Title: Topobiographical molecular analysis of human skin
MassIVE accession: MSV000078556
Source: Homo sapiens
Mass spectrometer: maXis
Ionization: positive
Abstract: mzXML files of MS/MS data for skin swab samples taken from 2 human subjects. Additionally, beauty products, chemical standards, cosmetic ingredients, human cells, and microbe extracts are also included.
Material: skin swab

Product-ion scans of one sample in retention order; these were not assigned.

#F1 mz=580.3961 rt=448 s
minor (0-10%)	105.0679 133.0833 265.2510 349.1774 457.3472 479.4106 497.4155 503.3906 569.4043 570.4008 571.8789 572.3819
major (10-100%)	309.2783 310.2821 501.3752 502.3792 568.8967 569.9045 571.3780 577.4081 577.9102 578.4123 580.3892

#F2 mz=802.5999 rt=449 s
minor (0-10%)	785.5589 786.5677
major (10-100%)	283.2637 284.2688 802.5879

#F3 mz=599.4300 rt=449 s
major (10-100%)	124.0786 134.0947 135.1234 183.1062 183.2084 190.0443 207.0506 277.1086 297.2805 309.2792 310.2809 337.2081 343.1228 443.1859 460.2990 491.3418 505.2770 515.3191 517.3430 518.3427 522.3201 569.8937 587.0955 590.9255 591.9255 597.1659 597.3001 599.4262

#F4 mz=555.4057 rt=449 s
minor (0-10%)	135.1156 479.3940 547.8875 549.8653 550.3693
major (10-100%)	309.2797 310.2808 546.8834 547.3859 549.3675 555.3989

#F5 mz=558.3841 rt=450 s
minor (0-10%)	95.0855 109.1027 221.1384 305.1440 311.2857 339.7430 353.3087 364.2494 393.2191 417.2425 437.2342 480.3981 481.2552 498.4137 547.8811 548.3867
major (10-100%)	133.0890 309.2774 310.2799 479.3884 546.8820 547.3852 549.3622 549.8596 550.3729 555.3992 555.9036 556.4036

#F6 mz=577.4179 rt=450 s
minor (0-10%)	133.0850 135.1211 153.1315 177.1665 308.1974 310.2840 325.2058 337.1046 379.2095 437.2405 480.3936 498.4274 502.4297 570.1357 570.4192 571.3809 573.2160 575.4244
major (10-100%)	309.2775 479.3899 496.4190 497.4238 501.3754 568.8975 569.3839 569.8987 571.8793 577.4100

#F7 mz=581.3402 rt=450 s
minor (0-10%)	107.0868 133.0870 156.1042 178.1205 210.1200 221.1400 254.1499 265.1635 276.1463 296.7186 310.2801 423.2949 480.3929 497.4244 503.3765 544.5247 554.3857 571.3727 578.4130 578.8705 579.4179
major (10-100%)	309.2788 501.3756 502.3816

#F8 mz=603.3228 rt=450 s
minor (0-10%)	133.0849 142.9402 151.0358 175.1322 177.1099 186.0964 232.1279 237.0687 239.0872 241.1143 265.1040 287.1497 309.2855 325.2063 326.2117 357.6996 455.3320 483.3650 499.3549 523.3563 523.4193 524.3531 524.4520 525.4398 578.3253 601.3670 601.4244
major (10-100%)	603.3153

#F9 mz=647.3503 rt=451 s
minor (0-10%)	121.1025 133.0216 142.9395 149.0152 195.0595 197.0696 221.0661 230.1467 237.0742 239.0846 243.1193 255.1557 265.0996 284.1136 313.2087 337.1043 354.1588 389.2443 391.2849 483.3661 528.3884 529.3858 543.3829 567.3827 568.3900 645.3483
major (10-100%)	527.3923 647.3423

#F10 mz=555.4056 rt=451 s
minor (0-10%)	133.0871 153.1278 173.0755 177.1169 178.1173 193.0987 209.0148 243.1933 283.1446 283.2584 285.0077 313.2650 317.7144 320.2248 337.1936 493.2650 504.8168 535.3316 538.4319 550.3623
major (10-100%)	309.2799 310.2797 479.3920 546.8839 547.3891 547.8915 548.3907 549.3638

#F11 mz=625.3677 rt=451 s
minor (0-10%)	181.0887 224.9853 283.2667 541.4507 547.4111 587.4452 623.8482
major (10-100%)	501.3822 545.4014 546.4064

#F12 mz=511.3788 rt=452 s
minor (0-10%)	95.0861 134.0901 137.1276 199.1180 217.1024 264.1287 265.2526 283.2619 320.1823 335.2952 349.1781 371.2534 373.2118 377.8637 441.3531 502.3535 504.3513 505.9344 506.3358
major (10-100%)	309.2792 310.2822 502.8600 503.3640 503.8678 505.3365 505.8409 506.8333 511.3734

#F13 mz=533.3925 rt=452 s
minor (0-10%)	93.0697 102.0755 109.1002 121.1026 133.0859 163.0735 235.1382 262.1840 266.2623 326.9089 339.7139 384.2985 392.7504 393.2006 448.1892 472.3934 502.8669 526.3760 528.3491
major (10-100%)	101.0564 309.2786 310.2805 524.8664 525.3706 525.8734 527.3521 527.8497 531.3571

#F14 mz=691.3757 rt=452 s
minor (0-10%)	133.0827 142.9406 193.0408 195.0612 199.9746 213.1164 239.0907 240.0906 244.1556 283.1156 287.1423 303.2302 331.1718 365.1376 366.1396 399.7999 469.3174 522.1023 527.3911 571.4756 572.4199 590.4380 591.4424 612.5092 683.4565 689.5033
major (10-100%)	571.4208 691.3680

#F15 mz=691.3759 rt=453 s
minor (0-10%)	142.9379 151.0300 166.0882 195.0589 239.0885 265.1045 283.1180 309.1322 327.1389 347.2492 348.2550 365.1363 405.7409 499.3642 572.4186 573.4182 587.4154 589.4332 590.4310 611.4230 611.4684 612.4073 612.4908 613.4098 676.4266 689.4631
major (10-100%)	571.4186 691.3674

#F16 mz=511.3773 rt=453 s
minor (0-10%)	135.1188 137.1439 149.1342 153.1204 227.1654 265.2465 276.1529 309.2245 316.8116 333.9451 361.7757 375.7989 376.3309 471.9311 479.2454 485.8662 503.4688 509.5334
major (10-100%)	121.1031 133.0871 309.2783 310.2794 502.8576 503.3579 503.8564 505.3372 505.8383 511.3723

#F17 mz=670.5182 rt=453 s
minor (0-10%)	221.1361 546.4156
major (10-100%)	283.2639 284.2665 545.4008 589.4278 590.4324 653.4847 654.4835 670.5104

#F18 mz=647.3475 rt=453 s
minor (0-10%)	117.0910 132.1038 142.9373 151.0345 156.0719 199.0338 205.1441 211.1589 237.0760 239.0884 240.1583 265.1017 265.1604 319.1940 337.1111 349.2560 365.1228 391.2829 404.9763 488.3366 499.3585 504.2990 527.3928 528.3951 568.4467 578.3495
major (10-100%)	567.4494 647.3417

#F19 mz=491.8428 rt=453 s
minor (0-10%)	121.0995 135.1165 153.1328 177.1112 193.1176 196.0878 215.1879 232.1418 239.2411 247.2407 298.1725 305.1494 309.1931 311.2806 472.3242 481.8474 482.8471 484.3299 489.6687 489.8626
major (10-100%)	265.2531 309.2787 310.2833 480.8434 481.3448 483.3222 483.8232 489.3608

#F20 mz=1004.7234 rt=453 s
minor (0-10%)	121.0999 310.2497 323.2955 398.7391 546.1917 692.3734 702.0007 864.1590 909.6271 910.6441 922.6116 987.6581 988.6846 1001.6543 1002.6917
major (10-100%)	309.2809 310.2853 311.2860 691.3693 965.6349 1001.7183 1004.7096

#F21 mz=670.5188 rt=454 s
minor (0-10%)	133.0861 177.1109 221.1452 415.3379 590.4307 591.4363 654.4882 655.4852
major (10-100%)	283.2629 284.2642 589.4277 653.4834 670.5099

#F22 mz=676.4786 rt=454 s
major (10-100%)	220.0911 278.1950 285.2694 337.1046 365.1382 366.1472 456.1918 538.8331 542.9946 636.3391 647.4154 669.5047 671.4558 673.5305

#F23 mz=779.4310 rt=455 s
minor (0-10%)	156.0767 177.1161 199.1318 205.1068 241.0925 256.1505 268.1827 289.2184 309.1287 314.9702 320.2566 332.1777 353.1593 459.8167 517.2295 597.3111 615.4411 677.4858 679.4957 680.4838 691.3735 699.5245 700.5240 763.5366
major (10-100%)	659.4718 660.4769 678.4844 779.4199

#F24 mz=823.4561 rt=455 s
minor (0-10%)	115.1136 132.0168 205.0243 236.2030 303.1639 309.2780 439.3350 449.7810 479.2883 495.3067 596.7184 669.7051 691.3630 715.6242 718.9894 723.5036 723.5161 743.5645 744.5231 808.3515 811.5782
major (10-100%)	703.4913 704.5038 722.5159 724.5137 735.3988 745.5656 823.4453

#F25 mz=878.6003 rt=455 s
minor (0-10%)	177.1149 244.1241 248.0257 273.1346 273.1741 310.2786 311.2803 327.2033 347.2521 365.1528 441.3498 514.4254 534.2324 551.2984 595.3240 597.3503 633.4634 657.3680 681.3591 775.3785 781.5080 802.6074 854.4253 875.6351 876.6431
major (10-100%)	309.2761 874.6399 878.5896

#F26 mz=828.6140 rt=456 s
minor (0-10%)	115.1120 117.0895 133.0885 173.1536 177.1115 231.1969 311.2833 441.3578 811.5792 812.5812 825.4456
major (10-100%)	309.2787 310.2832 828.6029

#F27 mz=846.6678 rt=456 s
major (10-100%)	115.1108 117.0952 119.0850 133.9818 173.1523 215.1266 231.1951 233.1746 251.1857 277.0986 283.2602 295.1888 312.1927 313.2063 331.2163 337.1681 347.3043 365.2822 452.2175 507.3527 551.4280 553.4231 722.5015 765.5283 778.9763 808.0130 816.3873 830.6286

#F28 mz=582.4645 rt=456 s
minor (0-10%)	109.0627 141.9796 171.9761 181.1502 189.0042 201.0724 264.9628 282.1585 283.0375 309.2698 313.1805 328.2905 379.1902 513.3236 555.8753 569.5294 575.8608 580.2346
major (10-100%)	177.1126 199.1319 211.2455 283.2645 284.2654 285.2638 565.4259 566.4236 568.4327 582.4568

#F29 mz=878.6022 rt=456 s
major (10-100%)	111.0755 137.0042 142.1123 143.0905 178.1258 229.1615 296.3214 309.2802 310.2805 311.2845 330.2133 339.2338 435.5265 439.2812 555.2755 569.4855 595.3426 596.3226 667.3428 722.3524 781.5058 782.5167 804.6216 857.6194 874.6425 875.5751 875.6453 876.6316

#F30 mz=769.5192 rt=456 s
minor (0-10%)	107.9671 134.0900 282.2821 297.1674 307.8799 310.2791 313.2650 321.9669 325.2035 354.3048 425.0679 455.3218 537.2791 675.5192 678.4930 693.4509 761.0137
major (10-100%)	133.0827 555.3083 672.5242 673.5341 674.5287 677.4781 738.3960

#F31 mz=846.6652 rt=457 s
major (10-100%)	115.1118 117.0910 159.1393 173.1540 175.1324 231.1954 232.1925 289.2351 290.2450 291.2165 295.1981 309.2257 313.2054 314.2054 331.2167 332.2126 347.2784 441.2325 551.4336 552.4307 722.5102 766.5298 807.6718 808.0088 826.7643 829.6299 830.6376 831.6379

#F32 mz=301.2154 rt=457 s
minor (0-10%)	102.0614 109.1014 112.1193 113.0982 123.1131 139.1464 152.1526 174.1549 188.1660 220.2156 233.1545 241.2479 258.2103 282.2736 283.3018 284.1859
major (10-100%)	240.2451 257.2475 258.2497 259.2519 275.2529 276.2593

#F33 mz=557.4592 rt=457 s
major (10-100%)	301.2118 302.2145

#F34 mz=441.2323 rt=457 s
minor (0-10%)	85.0178 100.9577 107.0703 131.0911 142.9396 151.0963 165.1746 187.1501 219.1224 220.1772 221.1429 267.2070 283.2349 287.0722 293.1540 293.1914 314.3047 315.1680 351.1957 374.1855 401.1453 401.3036 424.3566 439.2667 439.3162
major (10-100%)	188.1282 206.1385 441.2267

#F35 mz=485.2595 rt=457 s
major (10-100%)	109.9823 141.1091 142.9478 165.0750 231.0494 231.1319 297.2808 307.2556 309.2697 310.2705 313.2785 317.2473 340.3112 346.1843 387.2169 405.3500 427.3088 441.2221 467.8108 482.3503 483.3690

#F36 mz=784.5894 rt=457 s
minor (0-10%)	309.1859 311.2854 323.2917
major (10-100%)	309.2779 310.2800 767.5473 768.5509

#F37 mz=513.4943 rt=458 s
minor (0-10%)	123.1165 125.1341 131.0751 131.1024 177.0837 205.0158 258.1655 266.1225 303.2159 359.2089 379.2736 465.3953 493.4301 511.3432
major (10-100%)	95.0842 98.1035 109.1021 137.1297 141.1634 151.1487 239.2370 240.2410 241.2463 257.2478 258.2527 275.2592 283.1759 510.3977

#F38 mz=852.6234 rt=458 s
minor (0-10%)	123.1170 176.1597 203.1724 215.1294 274.1707 289.0663 296.1981 309.2788 319.2328 324.9022 331.2085 363.2217 378.4084 406.1851 480.7825 578.8463 792.9715 793.5202 797.2377 807.9916 808.9001 831.6240 848.7222 849.3307 849.5404 849.6571
major (10-100%)	848.6571 852.6121

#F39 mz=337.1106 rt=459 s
major (10-100%)	189.1654 257.2487 258.1559 275.2549 294.2358 303.2342 303.7408 312.2522 313.2101 314.2121 317.2042 331.2201 332.2185 335.2488 335.3035

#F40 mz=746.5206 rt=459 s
major (10-100%)	131.1026 173.1571 175.1270 195.8854 241.2164 255.1496 269.1053 301.2393 309.2736 310.2814 311.2858 312.1964 340.0878 381.9753 390.2651 401.9534 405.9773 463.2436 464.2618 535.2593 541.3888 549.2722 725.4769 728.2427 742.5547 743.9879 744.5557 746.5119

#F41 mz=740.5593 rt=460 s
minor (0-10%)	93.0697 115.1116 125.0972 133.0930 135.1165 137.1276 177.1120 187.0089 231.1886 234.1788 247.2595 270.2153 298.7393 312.2912 327.2145 328.2655 335.2852 339.2880 347.2823 365.2547 365.3053 371.0005 414.4316
major (10-100%)	309.2800 310.2827 723.5238 724.5305 740.5515

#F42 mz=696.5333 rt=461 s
minor (0-10%)	97.0999 123.1148 135.1170 139.9519 147.1161 175.1032 191.0679 201.8880 235.0953 237.1085 271.1571 291.2785 325.2607 343.8965 421.2342 494.2987 587.7486 590.8519 591.4348 681.4913 682.5017 694.6501
major (10-100%)	177.1113 309.2784 310.2828 679.4979 680.5015 696.5231

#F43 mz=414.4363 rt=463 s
minor (0-10%)	123.1171 151.1537 190.1347 267.8704 269.8655 329.9243 340.8469 352.3777 366.4103 367.3963 371.2109 378.4026 380.3369 387.0586 395.3241 398.4293 400.8497 411.3575
major (10-100%)	396.4191 397.4238 414.4301

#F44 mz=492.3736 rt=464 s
minor (0-10%)	116.0820 117.0937 123.1149 131.0820 166.1010 175.1269 190.1375 237.2310 239.1549 362.2292 373.2209 412.3391 421.2794 439.3188 439.3563 457.3732 482.8995 485.3448 490.4344
major (10-100%)	492.3665

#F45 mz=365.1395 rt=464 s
minor (0-10%)	128.9895 139.1113 165.1670 167.1454 172.9631 195.1236 215.0216 243.1019 244.1306 308.2952 322.2049 336.2196 340.2332 363.2106 363.2560 363.3051
major (10-100%)	263.1666 339.2214 365.1361

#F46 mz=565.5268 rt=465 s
minor (0-10%)	109.1031 121.1015 125.1305 153.1263 185.1550 191.1796 199.1693 241.2146 248.2498 310.2773 529.4988 530.4982 547.5085
major (10-100%)	247.2399 265.2528 266.2556 283.2638 284.2638

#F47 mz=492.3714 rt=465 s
minor (0-10%)	111.0776 115.0774 117.0974 127.1154 133.0882 166.9425 169.1227 177.1157 199.1320 210.1172 224.1779 229.1586 249.1795 265.1620 362.2238 373.2133 421.2809 427.1530 429.3293 441.3589 444.0989 449.3051 457.2840 474.3787 477.2949 485.3319 489.3629
major (10-100%)	492.3651

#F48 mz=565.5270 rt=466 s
minor (0-10%)	93.0754 111.0839 123.1145 137.0927 139.1089 157.1219 167.1480 223.2442 242.2147 255.2257 267.2571 278.2881 284.2623 285.2712 327.2252 463.3239 529.4949 530.4990 547.3492 547.5080 548.6152
major (10-100%)	109.1008 185.1543 247.2456 265.2543 266.2565 283.2623 309.2774

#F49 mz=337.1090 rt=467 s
minor (0-10%)	135.1119 154.1406 225.0242 275.2485 335.2063
major (10-100%)	337.1060

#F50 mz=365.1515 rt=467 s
major (10-100%)	107.9630 150.0607 154.1036 199.0422 243.0958 321.2133 340.2087 363.2415

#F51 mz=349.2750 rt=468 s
minor (0-10%)	107.9651 203.1839 279.2275 293.1711 301.2220 305.2414
major (10-100%)	349.2719
